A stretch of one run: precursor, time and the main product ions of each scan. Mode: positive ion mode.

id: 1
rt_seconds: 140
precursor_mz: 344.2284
peak_mz,INTENSITY
133.0896,64
136.0613,42
169.0205,39
182.9397,44
214.9163,39
221.1355,72
235.9651,58
258.8463,36
259.1305,38
278.0521,43
308.0775,66
312.1782,39
322.8775,43
327.2011,999
328.1336,46
328.1710,37
328.2057,342
333.1530,57
END

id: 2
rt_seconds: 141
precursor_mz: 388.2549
peak_mz,INTENSITY
133.0853,239
149.0382,167
165.9923,95
177.1119,217
178.9750,126
189.0584,110
299.1653,100
363.2254,103
369.3484,85
370.3214,72
371.2275,999
371.2685,97
372.2333,199
373.0705,101
373.2390,114
386.2524,62
386.2844,100
388.2560,236
END

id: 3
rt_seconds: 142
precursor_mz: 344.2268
peak_mz,INTENSITY
126.0030,154
128.0713,159
133.0874,229
172.9574,242
217.9544,267
317.7924,62
327.2022,999
330.9352,92
END

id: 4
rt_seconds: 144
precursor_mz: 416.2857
peak_mz,INTENSITY
127.0931,208
236.9279,232
252.0955,289
259.2062,359
282.8729,200
288.8616,232
314.8463,130
350.0269,106
353.1999,278
369.1604,292
371.2302,204
391.1867,250
392.0693,172
398.8560,186
413.3234,190
416.2825,999
END

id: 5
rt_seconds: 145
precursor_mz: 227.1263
peak_mz,INTENSITY
128.9507,473
145.9304,376
151.0727,301
157.9843,279
163.9365,193
165.1378,276
169.9797,208
181.9481,394
184.9647,859
186.9244,179
186.9550,999
186.9818,179
191.1746,179
203.9577,440
204.9621,394
207.9837,365
210.0323,258
210.2072,251
END

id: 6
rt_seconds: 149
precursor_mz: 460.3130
peak_mz,INTENSITY
178.9458,181
201.9063,245
298.9773,277
299.0708,127
306.0632,147
367.8726,107
380.8966,158
394.9380,127
401.1655,51
403.0629,147
415.2648,181
416.2604,212
416.8170,169
417.2507,152
432.2491,200
445.0362,169
445.1989,215
460.3145,999
END

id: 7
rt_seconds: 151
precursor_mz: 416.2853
peak_mz,INTENSITY
89.0629,142
133.0858,422
177.0863,130
177.1148,360
185.0807,160
205.0179,116
270.8998,118
279.8093,149
283.1763,122
327.2181,196
339.9827,160
368.2425,148
371.2276,622
372.3447,116
373.2458,87
378.1461,109
400.1429,104
416.2883,999
END

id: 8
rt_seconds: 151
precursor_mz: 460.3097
peak_mz,INTENSITY
133.0823,163
183.0213,129
223.0597,92
230.0531,103
241.0036,142
253.8563,103
266.1702,84
291.8898,97
305.1433,159
347.0358,118
349.8447,111
372.1081,97
408.8847,101
412.7766,107
415.2639,217
417.2891,154
419.2313,81
460.3108,999
END

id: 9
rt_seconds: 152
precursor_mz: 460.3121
peak_mz,INTENSITY
131.0669,98
133.0817,138
133.1031,74
175.0749,89
192.9626,94
203.1831,91
206.0093,85
245.9219,85
283.0099,88
369.9619,75
375.2177,100
376.8317,82
395.2049,84
415.2533,612
417.2777,80
419.1431,75
435.1846,89
460.3136,999
END

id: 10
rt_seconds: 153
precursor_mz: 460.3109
peak_mz,INTENSITY
133.0884,104
227.8101,55
265.1436,88
296.1979,48
341.2271,53
344.8898,54
356.9883,56
400.8449,49
401.1148,66
415.2224,55
415.2534,133
416.2670,158
422.1799,86
423.2277,59
437.9386,76
441.8750,55
458.0574,54
460.3096,999
END

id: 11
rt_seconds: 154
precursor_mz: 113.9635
peak_mz,INTENSITY
90.9441,999
END

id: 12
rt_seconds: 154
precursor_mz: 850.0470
peak_mz,INTENSITY
294.9865,102
308.9603,102
361.2249,120
400.0278,103
498.3754,98
523.9466,88
560.8826,96
563.9654,108
583.9919,106
634.9094,98
675.9630,146
720.5750,97
789.0151,123
807.9999,999
808.9941,96
809.0225,105
813.0261,93
850.0537,423
END

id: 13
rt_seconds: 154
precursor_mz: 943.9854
peak_mz,INTENSITY
329.2436,115
418.6813,291
438.8302,236
493.9409,88
498.5201,211
505.4955,96
513.7250,104
544.6952,79
571.7711,107
664.0553,81
666.6362,67
702.8534,71
791.6794,69
802.6647,88
859.8663,100
881.8708,81
922.0403,88
943.9951,999
END

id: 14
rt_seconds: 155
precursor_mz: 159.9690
peak_mz,INTENSITY
96.9569,230
97.9665,282
111.9740,102
116.9794,152
128.9485,203
141.9582,999
143.8680,48
150.0411,212
153.9529,130
159.9687,610
END

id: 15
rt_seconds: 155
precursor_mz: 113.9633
peak_mz,INTENSITY
104.0130,158
113.9646,999
END

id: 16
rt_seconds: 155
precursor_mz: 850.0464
peak_mz,INTENSITY
226.1144,64
236.9681,67
319.9457,81
328.9276,60
339.9420,88
535.7481,72
543.9709,147
563.9758,59
576.3729,76
675.9833,187
676.9716,71
768.4541,81
807.9315,76
807.9963,999
809.0106,207
828.2360,82
846.0103,61
850.0543,266
END

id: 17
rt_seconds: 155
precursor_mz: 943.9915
peak_mz,INTENSITY
325.1158,110
435.0401,102
547.1931,150
552.6893,91
554.6946,87
567.7081,117
583.9011,148
610.8459,150
662.8556,69
714.3384,77
739.7758,79
761.0345,112
761.9784,67
776.1921,100
789.7748,105
862.4347,140
871.0734,132
943.9960,999
END

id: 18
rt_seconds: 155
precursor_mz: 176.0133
peak_mz,INTENSITY
96.9635,205
106.9905,180
117.9359,180
125.0025,294
133.9240,200
151.9408,225
158.0035,999
158.9575,172
172.0358,144
176.0111,153
END

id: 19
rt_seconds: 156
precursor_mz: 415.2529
peak_mz,INTENSITY
89.0605,500
133.0923,412
160.9905,240
165.9819,235
169.9676,187
177.1068,330
196.9601,180
200.0542,162
221.1445,362
283.9751,175
296.2014,165
327.2122,292
337.8412,187
370.2831,165
375.0729,247
384.9551,162
398.8288,165
415.2496,999
END

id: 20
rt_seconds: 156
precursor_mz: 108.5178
peak_mz,INTENSITY
89.5074,316
97.5148,235
98.5131,999
END

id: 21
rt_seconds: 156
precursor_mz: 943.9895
peak_mz,INTENSITY
221.1421,52
469.7302,74
517.1706,31
543.9220,42
604.7618,22
610.9130,57
676.6107,84
774.7821,100
903.8909,82
938.9842,40
943.9972,999
END

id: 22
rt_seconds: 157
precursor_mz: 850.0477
peak_mz,INTENSITY
299.9194,116
319.9439,99
328.9688,120
423.5018,122
427.8433,158
432.9240,137
462.0076,105
503.9518,108
506.9633,107
561.9504,165
562.7251,126
563.9630,107
649.8448,128
807.8807,102
807.9990,999
809.0113,242
809.9813,117
850.0431,464
END

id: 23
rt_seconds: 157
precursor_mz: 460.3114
peak_mz,INTENSITY
133.0848,91
175.0991,25
177.1120,43
188.9676,14
224.9510,14
228.1140,16
243.0086,18
254.9102,14
265.1620,30
266.9074,14
268.9063,13
308.1476,15
415.2520,342
415.2912,23
416.2092,16
416.2543,59
437.8518,18
460.3114,999
END

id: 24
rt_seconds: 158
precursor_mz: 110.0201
peak_mz,INTENSITY
90.9488,280
99.0098,366
99.9461,312
110.0214,999
END

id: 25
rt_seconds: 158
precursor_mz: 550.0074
peak_mz,INTENSITY
115.9609,236
175.0978,97
175.9849,118
317.9831,92
443.0612,107
470.9917,131
495.9803,90
513.0813,102
517.9725,139
520.0188,96
525.9973,113
526.9933,999
527.0654,114
527.5063,157
529.5190,123
532.4880,112
538.5009,203
539.0054,139
END

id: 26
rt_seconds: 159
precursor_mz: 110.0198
peak_mz,INTENSITY
85.9440,321
99.0101,453
110.0213,999
END

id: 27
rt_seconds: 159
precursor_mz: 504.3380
peak_mz,INTENSITY
133.0830,108
178.1224,46
196.0913,56
212.9142,46
222.1383,60
239.1537,75
241.8957,56
245.0567,63
256.8510,53
258.1092,49
308.0884,42
355.0566,42
415.2589,39
429.5215,44
459.2325,38
459.2812,320
460.2925,122
504.3355,999
END

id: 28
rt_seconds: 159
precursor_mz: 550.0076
peak_mz,INTENSITY
115.9609,298
120.0838,236
133.9708,128
177.9958,144
207.9585,128
258.1686,128
341.9189,136
388.6906,154
411.9561,154
453.9499,180
457.9968,140
507.8344,136
512.3597,212
526.5055,170
526.9971,999
527.5010,713
538.5167,506
539.0146,160
END

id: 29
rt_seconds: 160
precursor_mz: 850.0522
peak_mz,INTENSITY
186.9290,45
216.0696,55
249.8985,58
278.9670,48
297.9266,87
351.1403,59
359.9562,73
523.9509,45
543.9598,45
563.9714,77
569.5057,58
641.1002,51
675.9980,149
708.6799,48
808.0019,999
809.0057,199
833.4232,50
850.0532,185
END

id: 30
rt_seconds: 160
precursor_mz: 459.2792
peak_mz,INTENSITY
120.0803,157
128.0717,169
133.0859,328
173.0445,164
177.1084,299
221.1319,103
222.1333,127
265.1616,184
320.8450,98
350.9611,206
353.2110,135
371.2313,120
415.2569,453
430.7703,213
432.0016,103
441.3210,98
457.2865,169
459.2809,999
END

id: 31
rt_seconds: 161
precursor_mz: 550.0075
peak_mz,INTENSITY
115.9575,728
134.9746,148
151.9797,129
156.9887,245
228.9135,140
256.9675,155
340.9189,127
342.9156,136
348.8803,146
360.1711,133
509.4879,219
517.9816,134
526.5076,164
526.9931,999
527.4988,334
527.9861,430
528.5045,133
538.5063,265
END

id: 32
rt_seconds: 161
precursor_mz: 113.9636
peak_mz,INTENSITY
113.0551,52
113.9626,999
114.0904,278
114.1373,48
END

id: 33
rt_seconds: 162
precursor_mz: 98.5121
peak_mz,INTENSITY
87.0009,650
98.5123,999
END

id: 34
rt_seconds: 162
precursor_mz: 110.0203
peak_mz,INTENSITY
81.9354,184
87.0059,679
99.0124,999
110.0196,748
END

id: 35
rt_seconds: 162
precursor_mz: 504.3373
peak_mz,INTENSITY
133.0851,286
177.1143,36
198.0495,65
205.0826,56
229.1095,89
278.0529,41
313.9113,47
319.9419,46
327.1945,52
327.9852,51
415.2617,55
415.9509,41
439.0862,69
443.9167,52
457.9398,82
459.2777,386
460.2828,124
504.3367,999
END

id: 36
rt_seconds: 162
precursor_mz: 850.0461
peak_mz,INTENSITY
228.1189,88
282.1151,95
283.1348,72
299.9399,72
339.9411,78
359.9435,100
412.7588,77
437.8084,82
451.9384,71
523.9652,109
617.9608,75
631.0446,93
675.9868,203
695.9857,74
808.0054,999
808.9967,239
848.4672,131
850.0427,533
END

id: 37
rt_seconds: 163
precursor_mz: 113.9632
peak_mz,INTENSITY
97.0970,81
97.9662,112
113.9648,999
END

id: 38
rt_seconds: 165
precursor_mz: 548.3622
peak_mz,INTENSITY
108.0816,47
115.9616,72
133.0846,173
135.1029,36
177.1120,48
292.8627,33
309.1887,27
321.9265,32
339.1986,27
503.3106,266
508.9788,28
525.9940,111
526.9957,460
527.4902,110
527.9811,46
528.0656,37
538.5269,28
548.3638,999
END

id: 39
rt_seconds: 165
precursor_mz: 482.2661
peak_mz,INTENSITY
107.0280,114
179.0353,165
238.9191,96
277.1031,96
307.7629,111
363.1742,87
366.6818,34
385.0821,106
407.1542,107
417.0146,96
423.7917,91
423.9687,85
466.0507,123
479.4055,34
482.2660,999
END

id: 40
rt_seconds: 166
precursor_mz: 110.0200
peak_mz,INTENSITY
81.9338,215
86.0082,559
87.0048,999
98.8922,118
99.0149,585
110.0203,972
END

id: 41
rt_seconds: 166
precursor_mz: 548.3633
peak_mz,INTENSITY
89.0578,27
131.0690,43
133.0850,24
177.1116,55
178.1154,77
244.0838,19
246.9205,21
250.8951,22
324.8163,25
337.9405,20
406.9279,19
503.3083,160
504.3099,40
526.9944,112
527.4923,52
538.4976,101
539.5018,26
548.3627,999
END

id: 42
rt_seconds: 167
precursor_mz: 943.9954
peak_mz,INTENSITY
248.0955,82
283.1393,100
356.9894,77
440.8731,86
455.3149,130
460.9036,101
550.9167,124
621.9901,89
662.9496,113
667.8037,51
678.0231,134
772.1757,64
793.6192,72
805.5458,129
827.9365,125
865.7916,141
941.9722,81
943.9919,999
END

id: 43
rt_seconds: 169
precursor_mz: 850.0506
peak_mz,INTENSITY
227.9360,136
229.1225,104
356.7382,94
359.0143,87
368.9856,76
415.9094,81
542.1068,99
543.9561,140
563.9654,125
583.9657,118
610.7947,106
636.9033,104
670.0547,73
675.9806,137
701.5479,67
808.0026,999
809.0292,212
850.0499,369
END

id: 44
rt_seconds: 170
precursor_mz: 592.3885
peak_mz,INTENSITY
89.0599,57
133.0877,74
177.1094,93
217.0503,29
258.9391,36
265.1514,51
270.0605,32
281.8023,51
290.0515,54
297.9704,38
327.1941,43
360.9927,41
383.3368,56
394.0734,36
498.9745,33
525.2786,53
547.3251,56
592.3910,999
END

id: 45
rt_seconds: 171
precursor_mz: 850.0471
peak_mz,INTENSITY
76.9981,46
228.1127,42
232.0635,55
275.0277,51
348.9594,43
379.2953,79
411.9365,54
456.9514,46
543.9469,69
543.9880,47
585.9894,47
655.9594,58
675.9892,120
677.0125,43
710.7597,44
807.9997,999
809.0084,232
850.0566,321
END

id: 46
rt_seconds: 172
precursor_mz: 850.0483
peak_mz,INTENSITY
299.9250,113
331.1060,88
339.9503,75
359.9526,90
421.7729,65
445.9731,70
501.8107,75
524.4545,108
546.6778,70
563.9558,119
565.6751,79
655.9783,102
675.9859,117
715.8370,85
787.7664,83
808.0009,999
809.0103,286
850.0510,410
END

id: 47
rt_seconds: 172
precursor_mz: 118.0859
peak_mz,INTENSITY
117.9781,109
118.0866,999
118.1088,143
118.2443,50
END

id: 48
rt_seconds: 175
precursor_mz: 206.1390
peak_mz,INTENSITY
123.1115,36
125.9841,147
142.0848,295
176.9751,68
182.9738,138
186.9552,178
188.1356,147
206.1412,999
END

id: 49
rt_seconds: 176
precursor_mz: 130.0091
peak_mz,INTENSITY
96.9995,166
113.9642,287
130.0071,999
END

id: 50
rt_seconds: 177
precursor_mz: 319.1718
peak_mz,INTENSITY
89.0589,227
115.0421,205
141.9608,246
163.0712,999
164.0737,420
165.0855,205
170.8765,199
172.0488,246
177.1128,336
181.0921,243
208.0208,254
225.1062,508
241.2133,221
252.9640,339
258.0592,237
258.1331,183
287.1504,183
317.1339,207
END

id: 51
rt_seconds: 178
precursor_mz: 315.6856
peak_mz,INTENSITY
89.0592,578
133.0880,651
148.9206,596
156.1579,789
175.0526,724
193.0791,678
201.9978,697
221.1337,522
238.1070,999
246.1280,688
249.1172,706
262.1237,862
271.2346,807
277.1003,688
279.2325,742
297.0755,605
298.1693,678
307.6797,908
END

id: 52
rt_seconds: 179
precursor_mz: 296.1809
peak_mz,INTENSITY
89.0594,910
90.9756,80
133.0871,817
137.9402,92
146.0921,235
155.0974,178
159.1201,110
162.9584,119
177.1092,999
191.1012,106
196.0998,101
199.1277,183
219.1405,66
221.1318,112
239.1394,181
239.2510,163
265.1564,97
294.1344,77
END

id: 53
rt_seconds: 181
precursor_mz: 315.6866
peak_mz,INTENSITY
89.0629,999
133.0866,793
134.0895,540
177.1100,486
188.0310,340
188.1018,961
208.0309,259
220.1441,346
240.1456,486
240.8893,351
267.9246,502
269.0264,464
269.1897,362
271.2492,399
274.0385,464
281.1670,410
293.1502,448
304.8396,248
END

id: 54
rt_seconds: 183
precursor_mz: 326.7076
peak_mz,INTENSITY
89.0705,129
133.0868,999
134.0892,285
155.1022,179
175.0909,122
177.1144,407
199.1225,129
210.1287,219
225.2612,172
264.8944,200
274.1695,226
281.8893,160
285.0718,137
286.0706,111
300.0448,113
307.8926,115
308.2144,115
318.1955,498
END

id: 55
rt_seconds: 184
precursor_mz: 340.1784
peak_mz,INTENSITY
87.0421,105
89.0622,132
133.0846,504
134.0872,189
149.9397,67
177.1204,89
189.0754,100
199.1232,180
219.0808,102
220.0749,119
221.1692,106
242.1604,112
255.0647,131
263.1429,150
277.1627,147
299.9744,125
315.6608,126
340.1814,999
END

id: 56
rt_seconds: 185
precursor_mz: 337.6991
peak_mz,INTENSITY
89.0450,235
89.0621,763
133.0832,999
151.0965,307
155.1020,345
174.0793,337
177.1105,479
183.0813,219
189.0447,443
210.1111,424
222.1398,274
232.1268,254
238.0775,230
252.0979,227
307.1324,219
307.1697,200
318.7010,326
329.1884,903
END

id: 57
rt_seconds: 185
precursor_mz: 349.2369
peak_mz,INTENSITY
89.0613,999
133.0873,629
144.0778,302
151.0938,228
160.9883,237
161.1248,219
175.0992,222
177.1112,839
196.1406,327
221.1377,274
225.1103,256
251.8301,204
263.1571,216
291.0489,228
340.2187,342
341.0852,222
347.1472,240
349.2383,222
END

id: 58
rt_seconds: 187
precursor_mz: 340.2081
peak_mz,INTENSITY
82.0522,59
89.0611,392
129.0802,57
130.0871,50
133.0847,999
134.0886,88
146.9636,56
155.1008,97
175.0964,42
176.1138,41
177.1123,324
195.1305,41
196.1343,39
221.1366,224
223.1484,50
314.8854,38
329.1507,39
338.1096,45
END

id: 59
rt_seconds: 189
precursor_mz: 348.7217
peak_mz,INTENSITY
89.0596,575
113.9798,100
131.0682,91
133.0859,999
134.0875,166
152.0985,105
164.1051,102
177.0865,91
177.1133,339
195.1241,162
199.1230,244
221.1402,241
221.1722,108
243.1575,146
265.1664,252
327.1980,176
340.2130,625
340.7160,281
END

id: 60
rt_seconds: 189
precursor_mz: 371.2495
peak_mz,INTENSITY
89.0635,508
102.0665,183
125.0939,191
133.0852,999
147.1437,191
175.0976,166
188.1025,285
207.9843,174
208.9102,171
217.0802,230
261.1293,164
289.0340,164
328.9986,273
330.9863,176
348.1583,179
349.9340,216
353.2094,181
362.2167,424
END

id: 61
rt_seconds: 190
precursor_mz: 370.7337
peak_mz,INTENSITY
87.0481,290
89.0605,650
102.0665,165
131.0663,106
133.0861,899
133.1242,207
144.0716,141
155.0988,337
177.1129,999
195.1232,118
220.1255,134
221.1367,343
228.9341,111
286.9922,121
318.7128,116
320.1432,111
362.2130,126
363.2267,125
END

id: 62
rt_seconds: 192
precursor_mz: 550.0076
peak_mz,INTENSITY
113.9654,191
115.9592,595
133.9768,273
149.9856,242
160.9657,210
222.9695,186
250.9069,271
320.9105,181
334.8817,223
339.9389,213
421.5140,230
482.9805,181
503.0328,198
526.9930,999
527.4965,617
529.2125,191
539.0040,307
548.1547,223
END

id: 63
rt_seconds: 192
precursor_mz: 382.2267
peak_mz,INTENSITY
89.0599,903
102.0644,95
133.0852,999
134.0908,107
166.0975,118
177.1102,500
188.1024,165
210.1147,166
221.1404,153
232.1284,263
233.0754,96
254.1347,122
283.1852,125
284.1433,163
362.7319,98
363.2268,163
373.2136,637
373.7166,360
END

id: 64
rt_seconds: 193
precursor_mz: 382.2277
peak_mz,INTENSITY
89.0597,659
89.0784,215
133.0859,999
155.1038,155
166.0904,145
177.1107,590
206.2060,136
218.0979,158
232.1265,195
233.0722,161
262.1283,170
265.1712,259
276.1532,172
327.2028,140
373.2137,262
373.7172,441
374.2144,207
375.2031,198
END

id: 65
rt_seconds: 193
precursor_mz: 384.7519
peak_mz,INTENSITY
87.0457,105
89.0577,304
90.0610,84
91.0815,79
117.0866,93
131.0883,96
133.0844,999
133.1171,75
135.0927,78
177.1117,464
196.0926,68
219.1131,79
221.1382,131
229.1300,77
238.9215,70
265.1721,94
309.1817,104
373.7161,100
END

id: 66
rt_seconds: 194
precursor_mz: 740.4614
peak_mz,INTENSITY
87.0424,108
133.0858,167
169.1927,220
270.8312,93
276.3140,140
290.2763,73
320.8006,63
366.0830,123
370.9456,126
416.8633,89
523.0523,104
592.0411,48
621.9161,80
647.5677,132
649.7595,97
718.9008,106
723.4341,134
740.4680,999
END

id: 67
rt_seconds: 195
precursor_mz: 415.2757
peak_mz,INTENSITY
83.0868,366
87.0470,429
89.0600,741
133.0833,999
177.1987,329
177.2236,254
195.1243,416
247.1274,279
257.0673,583
284.1147,304
365.1946,416
370.7553,412
382.2213,291
393.8638,487
397.2371,400
406.7552,408
407.2429,524
413.2054,266
END

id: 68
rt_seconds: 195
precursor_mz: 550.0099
peak_mz,INTENSITY
115.9572,137
226.9941,82
229.9319,115
270.9198,122
321.9272,211
432.9489,83
453.9541,104
508.9846,153
525.9948,165
526.9952,999
527.4851,146
527.9858,118
536.4858,118
537.4927,124
538.0021,88
538.5003,221
539.0734,108
539.5088,88
END

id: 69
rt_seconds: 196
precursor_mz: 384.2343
peak_mz,INTENSITY
87.0425,69
89.0607,699
102.0686,122
117.0911,82
124.0802,139
133.0845,999
134.0870,166
155.0969,141
168.1032,64
177.1118,565
178.1126,181
178.1321,59
199.1289,151
221.1369,239
239.1477,61
265.1674,80
283.1791,154
309.1885,74
END

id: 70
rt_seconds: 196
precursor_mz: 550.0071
peak_mz,INTENSITY
115.9606,381
133.0272,103
133.9687,155
196.9744,109
321.0295,90
353.2098,109
360.9352,96
375.3336,109
422.6845,102
433.9310,93
470.9774,106
517.9864,110
525.1937,104
525.9970,90
526.9937,999
527.4856,171
530.9361,138
538.4986,353
END

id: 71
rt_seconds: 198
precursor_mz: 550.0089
peak_mz,INTENSITY
115.9588,261
133.9692,254
181.0321,160
184.9461,137
228.9110,170
246.9186,205
319.9316,195
340.9146,146
403.0417,152
421.9866,157
441.9877,176
508.9920,132
526.4241,172
527.0023,999
527.4971,344
527.9872,224
538.9905,160
545.9523,213
END

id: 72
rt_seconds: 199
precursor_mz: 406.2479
peak_mz,INTENSITY
89.0585,491
102.0706,145
130.0832,71
131.0689,63
133.0871,999
146.0928,66
151.1052,62
155.0962,121
175.0941,88
177.1106,524
187.0719,60
221.1383,196
243.1488,60
258.9993,53
265.2112,72
283.1858,70
365.0236,62
372.2245,55
END

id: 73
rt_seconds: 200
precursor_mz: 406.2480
peak_mz,INTENSITY
80.0543,248
89.0604,999
131.0732,195
133.0857,676
168.1044,162
175.0914,136
177.1076,459
178.1209,160
195.1270,141
214.9883,204
219.1188,134
221.0943,136
221.1291,136
264.1413,134
265.1655,271
326.2302,208
361.0012,166
380.8930,138
END

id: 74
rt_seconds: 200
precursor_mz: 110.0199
peak_mz,INTENSITY
77.9965,636
87.0057,999
98.8718,97
99.9452,684
END

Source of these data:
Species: Homo sapiens
Instrument: maXis
Study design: Saliva from children with severe dental caries and caries-free children was profiled by untargeted LC-MS/MS to check whether small-molecule profiles differ with oral health status. The results were compared with biosynthetic gene clusters predicted from oral metagenomes.
Sample: material: saliva; dentition stage: Mixed; clinical group: severe dental caries; extract: methanol-water (4:1); method: C18 reverse phase, ESI positive, maXis
Study: Children Saliva
